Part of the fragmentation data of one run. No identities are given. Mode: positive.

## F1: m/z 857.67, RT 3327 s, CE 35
Peak	m/z	norm. int.
1	710.35	12
2	743.03	27
3	804.40	14
4	817.66	100
5	818.64	13
6	825.21	19
7	831.53	16
8	837.05	10
9	839.15	41
10	842.72	13

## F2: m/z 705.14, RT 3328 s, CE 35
Peak	m/z	norm. int.
1	590.33	19
2	590.96	43
3	643.23	21
4	645.40	32
5	646.08	21
6	654.39	28
7	669.39	19
8	685.26	18
9	686.27	31
10	687.08	100

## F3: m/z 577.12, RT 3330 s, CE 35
Peak	m/z	norm. int.
1	221.20	36
2	355.05	30
3	463.23	41
4	483.03	28
5	517.38	28
6	518.07	28
7	540.96	20
8	557.16	35
9	558.59	100
10	559.21	91

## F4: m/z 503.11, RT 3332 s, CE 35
Peak	m/z	norm. int.
1	221.11	7
2	265.08	4
3	281.05	100
4	298.34	4
5	341.21	11
6	415.21	23
7	444.01	5
8	462.03	7
9	484.55	20
10	485.20	16

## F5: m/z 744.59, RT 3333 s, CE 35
Peak	m/z	norm. int.
1	586.85	34
2	629.96	43
3	646.13	22
4	649.96	19
5	684.54	78
6	685.22	31
7	705.58	19
8	724.83	19
9	726.00	100
10	727.00	24

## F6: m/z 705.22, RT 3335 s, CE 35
Peak	m/z	norm. int.
1	535.21	16
2	590.68	27
3	609.18	14
4	645.13	19
5	645.93	37
6	658.64	14
7	678.53	24
8	686.30	28
9	686.98	100
10	687.79	18

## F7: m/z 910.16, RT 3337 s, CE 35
Peak	m/z	norm. int.
1	601.43	58
2	837.21	63
3	863.39	49
4	865.50	50
5	879.80	100
6	889.48	48
7	891.24	81
8	892.03	85
9	895.12	60
10	896.97	54

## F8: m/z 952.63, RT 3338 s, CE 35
Peak	m/z	norm. int.
1	832.92	25
2	893.04	24
3	915.71	18
4	918.08	24
5	926.20	44
6	929.80	20
7	931.78	64
8	932.75	28
9	934.22	100
10	937.88	57

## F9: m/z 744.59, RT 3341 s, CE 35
Peak	m/z	norm. int.
1	587.05	22
2	630.07	29
3	678.72	14
4	684.30	100
5	685.13	31
6	696.51	42
7	703.63	15
8	725.63	21
9	726.34	53
10	727.15	14

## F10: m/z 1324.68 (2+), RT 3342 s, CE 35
Peak	m/z	norm. int.
1	720.43	36
2	1127.69	57
3	1259.73	64
4	1389.82	100
5	1390.82	26
6	1502.88	38
7	1521.94	28
8	1616.02	25
9	1831.95	66
10	1928.99	33

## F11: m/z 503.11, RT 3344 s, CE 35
Peak	m/z	norm. int.
1	221.10	6
2	281.04	100
3	341.17	13
4	415.00	31
5	443.42	7
6	462.00	10
7	467.26	6
8	484.25	10
9	485.09	36
10	502.93	5

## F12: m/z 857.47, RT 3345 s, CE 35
Peak	m/z	norm. int.
1	700.11	35
2	721.40	31
3	797.99	31
4	806.49	50
5	817.55	100
6	831.62	50
7	837.26	28
8	838.31	65
9	839.01	94
10	839.80	38

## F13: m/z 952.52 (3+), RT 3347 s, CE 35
Peak	m/z	norm. int.
1	782.26	66
2	896.14	66
3	910.77	99
4	913.57	62
5	914.27	59
6	934.01	100
7	938.31	96
8	976.39	85
9	1001.65	89
10	1017.35	68

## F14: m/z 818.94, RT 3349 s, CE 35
Peak	m/z	norm. int.
1	682.98	16
2	704.78	36
3	725.18	16
4	759.28	24
5	760.04	34
6	769.69	100
7	774.87	13
8	782.49	21
9	800.17	20
10	800.99	32

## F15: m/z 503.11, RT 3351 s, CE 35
Peak	m/z	norm. int.
1	221.02	7
2	281.05	100
3	298.17	8
4	298.88	6
5	341.08	15
6	415.17	25
7	444.04	7
8	467.26	7
9	484.48	21
10	485.22	30

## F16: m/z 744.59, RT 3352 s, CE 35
Peak	m/z	norm. int.
1	587.11	53
2	629.59	31
3	630.22	63
4	678.74	38
5	684.19	100
6	684.99	51
7	694.81	26
8	724.31	25
9	726.09	100
10	727.07	47

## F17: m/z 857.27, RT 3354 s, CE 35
Peak	m/z	norm. int.
1	683.09	34
2	742.65	28
3	763.67	20
4	777.61	21
5	817.78	100
6	831.84	23
7	836.96	29
8	838.87	64
9	839.61	18
10	844.50	20

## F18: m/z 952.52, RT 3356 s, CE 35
Peak	m/z	norm. int.
1	683.25	31
2	838.19	35
3	852.30	40
4	858.59	36
5	913.73	37
6	924.85	33
7	928.01	31
8	933.52	50
9	934.32	100
10	935.30	38

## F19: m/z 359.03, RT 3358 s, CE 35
Peak	m/z	norm. int.
1	268.19	6
2	269.23	14
3	270.12	20
4	271.21	6
5	313.17	7
6	327.16	13
7	338.96	7
8	340.47	21
9	341.08	100
10	358.86	7

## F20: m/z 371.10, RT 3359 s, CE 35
Peak	m/z	norm. int.
1	147.05	6
2	277.04	5
3	282.07	6
4	283.05	6
5	327.05	6
6	329.50	5
7	335.22	5
8	352.40	10
9	353.11	49
10	355.04	100

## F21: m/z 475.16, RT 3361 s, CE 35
Peak	m/z	norm. int.
1	361.00	42
2	380.20	18
3	381.08	31
4	415.50	36
5	416.16	28
6	429.30	60
7	454.95	25
8	456.44	32
9	457.06	100
10	458.04	18

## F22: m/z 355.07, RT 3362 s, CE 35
Peak	m/z	norm. int.
1	267.06	100
2	284.96	16
3	336.06	2
4	337.03	5
5	339.14	6

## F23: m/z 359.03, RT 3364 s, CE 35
Peak	m/z	norm. int.
1	268.28	7
2	269.04	10
3	270.00	23
4	271.00	7
5	327.02	10
6	339.20	6
7	340.38	14
8	341.04	100
9	343.05	6
10	358.83	16

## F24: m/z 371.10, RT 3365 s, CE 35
Peak	m/z	norm. int.
1	129.06	4
2	147.12	5
3	258.84	5
4	281.18	5
5	282.15	5
6	283.01	4
7	329.18	5
8	329.94	8
9	353.10	59
10	355.14	100

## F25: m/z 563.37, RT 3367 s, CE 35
Peak	m/z	norm. int.
1	427.15	27
2	448.80	29
3	469.96	21
4	475.13	41
5	504.05	48
6	505.19	37
7	527.04	31
8	544.33	29
9	545.12	100
10	546.17	39

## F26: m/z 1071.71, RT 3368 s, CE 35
Peak	m/z	norm. int.
1	837.69	67
2	891.70	61
3	942.72	67
4	952.51	65
5	992.63	92
6	1000.03	71
7	1047.81	100
8	1052.75	74
9	1053.56	66
10	1056.73	70

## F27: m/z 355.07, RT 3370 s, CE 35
Peak	m/z	norm. int.
1	266.97	100
2	284.90	15
3	336.21	2
4	337.08	6
5	339.19	4

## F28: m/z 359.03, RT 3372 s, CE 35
Peak	m/z	norm. int.
1	264.96	9
2	269.14	15
3	269.97	16
4	270.91	9
5	287.01	6
6	318.09	8
7	323.01	6
8	327.08	9
9	340.31	11
10	341.03	100

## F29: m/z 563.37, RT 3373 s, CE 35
Peak	m/z	norm. int.
1	371.43	23
2	429.35	26
3	448.98	50
4	475.06	49
5	503.92	59
6	505.41	61
7	526.98	27
8	544.47	58
9	545.20	100
10	546.16	28

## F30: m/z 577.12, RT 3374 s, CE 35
Peak	m/z	norm. int.
1	221.10	19
2	355.11	23
3	463.03	24
4	483.15	15
5	516.87	20
6	517.94	30
7	541.09	25
8	557.23	19
9	558.26	49
10	559.10	100

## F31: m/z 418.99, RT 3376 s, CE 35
Peak	m/z	norm. int.
1	324.15	12
2	325.04	19
3	329.23	21
4	330.09	21
5	375.23	10
6	377.19	11
7	377.88	10
8	400.19	29
9	401.09	100
10	403.21	16

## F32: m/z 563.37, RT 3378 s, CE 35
Peak	m/z	norm. int.
1	331.25	21
2	429.50	22
3	449.28	21
4	469.12	21
5	475.17	25
6	504.03	45
7	505.43	35
8	506.55	19
9	527.14	30
10	545.21	100

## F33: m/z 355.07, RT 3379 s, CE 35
Peak	m/z	norm. int.
1	267.03	100
2	284.86	16
3	336.30	3
4	337.09	4
5	339.09	4

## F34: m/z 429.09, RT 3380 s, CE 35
Peak	m/z	norm. int.
1	318.97	6
2	335.10	2
3	341.07	100
4	357.53	3
5	358.21	2
6	358.81	8
7	370.13	2
8	410.18	5
9	411.09	10

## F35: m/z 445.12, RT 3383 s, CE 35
Peak	m/z	norm. int.
1	221.10	8
2	331.03	7
3	341.08	24
4	351.19	14
5	385.70	14
6	403.92	8
7	425.04	10
8	426.93	79
9	428.23	25
10	429.05	100

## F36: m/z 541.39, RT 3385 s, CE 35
Peak	m/z	norm. int.
1	174.97	32
2	233.04	32
3	290.95	34
4	427.06	27
5	447.06	18
6	482.04	34
7	505.14	18
8	522.49	26
9	523.14	100
10	524.15	30

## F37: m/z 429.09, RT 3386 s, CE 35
Peak	m/z	norm. int.
1	314.98	2
2	318.99	7
3	335.01	3
4	341.14	100
5	358.27	7
6	359.01	4
7	387.74	3
8	410.19	3
9	410.97	13

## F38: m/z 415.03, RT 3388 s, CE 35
Peak	m/z	norm. int.
1	301.12	3
2	321.06	4
3	326.96	100
4	344.95	7
5	369.03	2
6	373.42	2
7	395.51	2
8	396.47	8
9	397.14	12
10	399.20	4

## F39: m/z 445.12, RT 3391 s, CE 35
Peak	m/z	norm. int.
1	221.08	4
2	333.01	5
3	341.12	20
4	351.16	7
5	385.77	10
6	399.17	5
7	425.05	6
8	427.00	36
9	428.98	100
10	444.96	4

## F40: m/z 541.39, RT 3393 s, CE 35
Peak	m/z	norm. int.
1	175.06	42
2	233.03	76
3	291.22	29
4	349.06	24
5	427.01	30
6	447.24	21
7	481.93	33
8	500.03	20
9	522.74	100
10	523.44	36

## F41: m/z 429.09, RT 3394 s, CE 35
Peak	m/z	norm. int.
1	319.10	5
2	335.07	3
3	341.00	100
4	358.32	6
5	358.93	4
6	387.46	3
7	410.30	5
8	411.17	8

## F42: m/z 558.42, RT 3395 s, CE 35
Peak	m/z	norm. int.
1	174.99	3
2	233.01	6
3	291.03	8
4	349.21	4
5	444.06	4
6	465.16	3
7	499.08	9
8	540.00	16
9	541.15	100
10	549.63	4

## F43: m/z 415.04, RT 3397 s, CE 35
Peak	m/z	norm. int.
1	300.88	4
2	320.88	4
3	326.96	100
4	344.67	12
5	396.44	10
6	397.11	14
7	399.05	5

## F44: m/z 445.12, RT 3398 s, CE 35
Peak	m/z	norm. int.
1	331.19	6
2	341.09	23
3	350.99	13
4	385.96	9
5	403.92	9
6	409.11	6
7	425.04	6
8	426.41	8
9	427.10	46
10	429.08	100

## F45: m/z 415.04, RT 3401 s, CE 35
Peak	m/z	norm. int.
1	300.81	4
2	320.81	3
3	326.99	100
4	344.69	13
5	396.13	3
6	396.97	13
7	398.98	5
8	414.90	2

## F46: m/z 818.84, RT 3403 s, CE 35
Peak	m/z	norm. int.
1	704.11	28
2	758.86	35
3	761.65	18
4	769.40	100
5	775.25	21
6	782.15	34
7	783.18	18
8	799.66	28
9	800.93	24
10	803.17	21

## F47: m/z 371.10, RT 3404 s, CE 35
Peak	m/z	norm. int.
1	147.06	5
2	277.06	7
3	282.19	10
4	283.01	6
5	327.07	5
6	329.29	6
7	330.20	7
8	352.28	9
9	353.08	29
10	355.10	100

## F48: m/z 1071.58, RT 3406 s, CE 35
Peak	m/z	norm. int.
1	820.69	30
2	926.14	40
3	949.72	34
4	965.21	30
5	991.72	30
6	1001.06	37
7	1021.27	35
8	1049.89	100
9	1051.23	84
10	1054.83	37

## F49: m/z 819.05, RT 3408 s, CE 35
Peak	m/z	norm. int.
1	587.14	24
2	646.61	17
3	682.68	18
4	705.21	37
5	759.61	19
6	769.61	100
7	772.98	21
8	787.85	26
9	800.20	26
10	801.03	25

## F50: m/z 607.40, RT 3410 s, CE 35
Peak	m/z	norm. int.
1	471.12	12
2	493.13	17
3	513.22	16
4	547.91	22
5	561.04	20
6	563.03	14
7	570.96	24
8	589.02	100
9	589.97	13
10	597.21	12

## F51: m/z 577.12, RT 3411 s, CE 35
Peak	m/z	norm. int.
1	220.97	22
2	281.10	30
3	355.07	34
4	429.55	27
5	441.17	22
6	482.91	23
7	517.94	33
8	540.62	26
9	558.59	100
10	559.35	44

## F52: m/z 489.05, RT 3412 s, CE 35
Peak	m/z	norm. int.
1	374.91	10
2	395.12	7
3	401.03	100
4	429.00	9
5	429.90	12
6	447.96	5
7	453.10	8
8	469.36	6
9	470.40	15
10	471.07	28

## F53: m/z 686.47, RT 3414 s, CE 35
Peak	m/z	norm. int.
1	503.27	2
2	511.27	5
3	571.77	3
4	592.18	3
5	626.94	5
6	668.47	100

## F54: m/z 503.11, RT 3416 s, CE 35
Peak	m/z	norm. int.
1	221.17	9
2	281.08	100
3	298.73	7
4	341.12	12
5	415.12	31
6	443.07	7
7	444.16	7
8	467.15	7
9	484.35	12
10	485.30	59

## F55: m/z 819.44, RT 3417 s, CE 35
Peak	m/z	norm. int.
1	586.99	23
2	759.77	41
3	767.66	24
4	769.51	100
5	773.99	15
6	775.24	19
7	781.33	17
8	783.76	26
9	800.76	32
10	801.62	16

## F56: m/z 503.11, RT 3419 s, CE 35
Peak	m/z	norm. int.
1	221.13	8
2	281.03	100
3	298.90	5
4	340.99	14
5	389.12	5
6	408.89	9
7	415.16	22
8	443.92	10
9	484.29	12
10	485.24	49

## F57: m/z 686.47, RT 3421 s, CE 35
Peak	m/z	norm. int.
1	511.41	7
2	572.08	7
3	591.80	4
4	592.86	4
5	626.36	6
6	627.18	10
7	644.80	4
8	649.96	6
9	667.56	11
10	668.43	100

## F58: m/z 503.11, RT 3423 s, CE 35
Peak	m/z	norm. int.
1	221.22	6
2	281.01	100
3	298.80	9
4	341.03	12
5	389.03	7
6	415.06	35
7	444.00	6
8	462.05	8
9	484.35	8
10	485.21	22

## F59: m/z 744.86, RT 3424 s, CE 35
Peak	m/z	norm. int.
1	615.67	25
2	629.92	34
3	630.98	35
4	678.71	19
5	684.15	100
6	685.12	31
7	698.33	26
8	704.06	21
9	709.00	19
10	726.59	67

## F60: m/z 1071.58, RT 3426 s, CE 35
Peak	m/z	norm. int.
1	927.15	50
2	982.87	56
3	999.45	71
4	1020.72	48
5	1021.60	55
6	1041.21	65
7	1048.01	100
8	1050.01	85
9	1052.77	49
10	1056.34	83

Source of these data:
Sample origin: Homo sapiens
Mass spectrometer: Thermo LTQ XL
This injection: method: gel loaded with 2ug_Protein; fraction: gel slice P; treatment: exercise on treadmill; material: sweat; chromatography: Reversed phase; Easy-Spray PepMap 50µm x 150µm, 100Å, 2µm
Dataset: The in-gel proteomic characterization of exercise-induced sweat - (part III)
